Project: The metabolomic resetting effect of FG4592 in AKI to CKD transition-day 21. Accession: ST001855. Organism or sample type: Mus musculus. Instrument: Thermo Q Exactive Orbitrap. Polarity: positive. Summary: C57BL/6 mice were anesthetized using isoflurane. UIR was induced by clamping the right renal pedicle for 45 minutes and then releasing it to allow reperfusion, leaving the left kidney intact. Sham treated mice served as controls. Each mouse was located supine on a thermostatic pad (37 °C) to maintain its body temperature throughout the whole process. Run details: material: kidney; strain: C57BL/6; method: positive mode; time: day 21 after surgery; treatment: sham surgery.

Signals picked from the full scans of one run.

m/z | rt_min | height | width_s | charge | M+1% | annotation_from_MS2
111.0 | 1.22 | 6.5e6 | 5 | - | - |
224.0 | 1.22 | 4.8e6 | 9 | 1 | 25 |
191.1 | 1.24 | 7.4e6 | 6 | 1 | 7 |
151.0 | 1.26 | 3.3e7 | 5 | 1 | 2 |
128.0 | 1.26 | 3.1e7 | 4 | 1 | 7 |
163.1 | 1.26 | 2.9e7 | 4 | 1 | 11 | C6H15N2O3+
169.0 | 1.26 | 4.4e6 | 7 | 1 | 21 |
100.1 | 1.28 | 3.7e7 | 5 | 1 | 5 |
116.1 | 1.28 | 2.2e7 | 5 | 1 | 6 |
148.1 | 1.28 | 1.4e7 | 4 | - | - |
131.1 | 1.28 | 7.5e6 | 4 | - | - |
309.2 | 1.28 | 7.0e6 | 6 | 1 | 11 | fructosyl-lysine, C12H24N2O7 [M+H]+
128.1 | 1.28 | 6.1e6 | 5 | 1 | 9 |
129.1 | 1.28 | 4.5e6 | 4 | - | - |
301.1 | 1.30 | 1.9e7 | 5 | 1 | 17 |
191.1 | 1.30 | 1.8e7 | 4 | - | - |
169.1 | 1.30 | 1.5e7 | 5 | 1 | 6 |
133.1 | 1.30 | 1.3e7 | 4 | 1 | 6 |
155.1 | 1.30 | 4.7e6 | 5 | 1 | 8 |
130.1 | 1.32 | 2.5e7 | 4 | 1 | 13 |
227.0 | 1.32 | 1.9e7 | 7 | 1 | 4 |
175.1 | 1.32 | 1.5e7 | 4 | 1 | 2 |
189.2 | 1.32 | 1.1e7 | 6 | - | - | Nepsilon,nepsilon,nepsilon-trimethyllysine, C9H20N2O2 [M+H]+
122.9 | 1.32 | 9.4e6 | 4 | - | - |
207.1 | 1.32 | 8.6e6 | 6 | 1 | 6 |
327.1 | 1.32 | 5.0e6 | 4 | - | - |
122.1 | 1.32 | 4.7e6 | 9 | 1 | 6 |
242.9 | 1.35 | 3.1e7 | 4 | - | - |
317.1 | 1.35 | 1.4e7 | 7 | 1 | 16 |
378.9 | 1.35 | 6.3e6 | 5 | 1 | 5 |
159.0 | 1.35 | 6.3e6 | 5 | - | - |
394.9 | 1.35 | 5.9e6 | 5 | - | - |
174.9 | 1.35 | 5.2e6 | 4 | 1 | 5 |
190.9 | 1.35 | 5.0e6 | 5 | 1 | 11 |
326.9 | 1.35 | 4.6e6 | 5 | - | - |
310.9 | 1.35 | 4.3e6 | 5 | - | - |
107.0 | 1.35 | 4.3e6 | 5 | - | - |
258.9 | 1.37 | 1.9e7 | 9 | 1 | 3 |
156.1 | 1.37 | 1.7e7 | 9 | 1 | 4 | C6H9N3O2 [M+H]+
301.2 | 1.37 | 1.5e7 | 8 | 1 | 21 |
274.9 | 1.37 | 1.1e7 | 5 | 1 | 4 |
91.0 | 1.37 | 9.7e6 | 4 | - | - |
197.1 | 1.37 | 8.9e6 | 4 | - | - |
213.1 | 1.37 | 7.1e6 | 4 | 1 | 5 |
235.1 | 1.37 | 6.8e6 | 6 | - | - |
410.8 | 1.37 | 4.3e6 | 5 | 1 | 7 |
237.1 | 1.37 | 4.3e6 | 4 | - | - |
176.1 | 1.39 | 1.2e7 | 5 | 1 | 6 |
301.1 | 1.39 | 1.0e7 | 4 | - | - |
170.1 | 1.39 | 6.4e6 | 5 | - | - |
263.1 | 1.39 | 6.2e6 | 6 | - | - |
150.0 | 1.39 | 4.6e6 | 5 | - | - |
241.0 | 1.41 | 4.5e7 | 5 | 1 | 4 | Cystine, C6H12N2O4S2 [M+H]+
133.1 | 1.41 | 2.5e7 | 4 | - | - |
198.1 | 1.41 | 2.0e7 | 4 | 1 | 17 | C9H16N3O2+
279.2 | 1.41 | 1.6e7 | 5 | 1 | 22 |
192.1 | 1.41 | 1.4e7 | 5 | 1 | 8 | C8H18NO4+
162.1 | 1.41 | 1.3e7 | 6 | 1 | 4 | C6H16N3O2+
194.1 | 1.41 | 9.2e6 | 4 | - | - | C7H16NO5+
203.1 | 1.41 | 8.6e6 | 5 | - | - |
155.0 | 1.41 | 7.2e6 | 6 | - | - |
88.0 | 1.41 | 6.9e6 | 8 | - | - |
176.1 | 1.41 | 6.0e6 | 5 | 1 | 11 |
147.1 | 1.41 | 5.5e6 | 5 | 1 | 18 |
142.0 | 1.41 | 4.5e6 | 4 | - | - |
120.1 | 1.43 | 9.4e7 | 3 | 1 | 1 |
134.0 | 1.43 | 8.4e7 | 5 | 1 | 9 | C4H8NO4+
90.1 | 1.43 | 5.9e7 | 4 | - | - |
126.0 | 1.43 | 5.2e7 | 4 | 1 | 3 | C2H7NO3S [M+H]+
299.1 | 1.43 | 9.6e6 | 3 | - | - | C12H19N4O5+
148.0 | 1.43 | 9.2e6 | 6 | - | - |
176.1 | 1.43 | 4.8e6 | 7 | 1 | 14 |
189.1 | 1.43 | 4.6e6 | 4 | 1 | 18 | C7H17N4O2+
104.1 | 1.45 | 3.8e8 | 4 | 1 | 5 |
130.1 | 1.45 | 1.4e8 | 5 | 1 | 5 |
184.1 | 1.45 | 7.3e7 | 5 | 1 | 6 | Phosphocholine, C5H15NO4P [M]+
126.0 | 1.45 | 6.3e7 | 4 | 1 | 2 | C2H7NO3S [M+H]+
110.0 | 1.45 | 1.5e7 | 5 | 1 | 8 |
265.1 | 1.45 | 1.5e7 | 5 | 1 | 14 | C12H17N4OS+
291.1 | 1.45 | 1.4e7 | 4 | 1 | 8 | Argininosuccinic acid, C10H18N4O6 [M+H]+
251.0 | 1.45 | 9.0e6 | 3 | - | - |
116.0 | 1.45 | 8.7e6 | 6 | - | - |
259.1 | 1.45 | 8.1e6 | 5 | - | - |
162.1 | 1.45 | 5.7e6 | 5 | 1 | 10 |
190.1 | 1.45 | 4.7e6 | 6 | - | - |
220.1 | 1.45 | 4.4e6 | 5 | 1 | 18 | C8H14NO6+
120.1 | 1.47 | 6.0e7 | 6 | - | - | C4H10NO3+
147.1 | 1.47 | 5.6e7 | 4 | 1 | 14 | Glutamine, C5H10N2O3 [M+H]+
134.0 | 1.47 | 3.3e7 | 4 | - | - | C4H8NO4+
174.1 | 1.47 | 2.7e7 | 5 | - | - | C8H16NO3+
118.1 | 1.47 | 2.3e7 | 5 | - | - |
258.1 | 1.47 | 2.0e7 | 4 | - | - | C8H21NO6P+
149.0 | 1.47 | 1.9e7 | 5 | 1 | 5 |
102.1 | 1.47 | 1.8e7 | 6 | 1 | 5 |
279.2 | 1.47 | 1.8e7 | 4 | 1 | 19 |
159.1 | 1.47 | 8.1e6 | 6 | - | - |
84.0 | 1.47 | 7.9e6 | 6 | - | - |
273.1 | 1.47 | 4.7e6 | 5 | - | - |
262.1 | 1.47 | 4.5e6 | 5 | 1 | 8 |
148.1 | 1.49 | 3.0e8 | 5 | 1 | 6 |
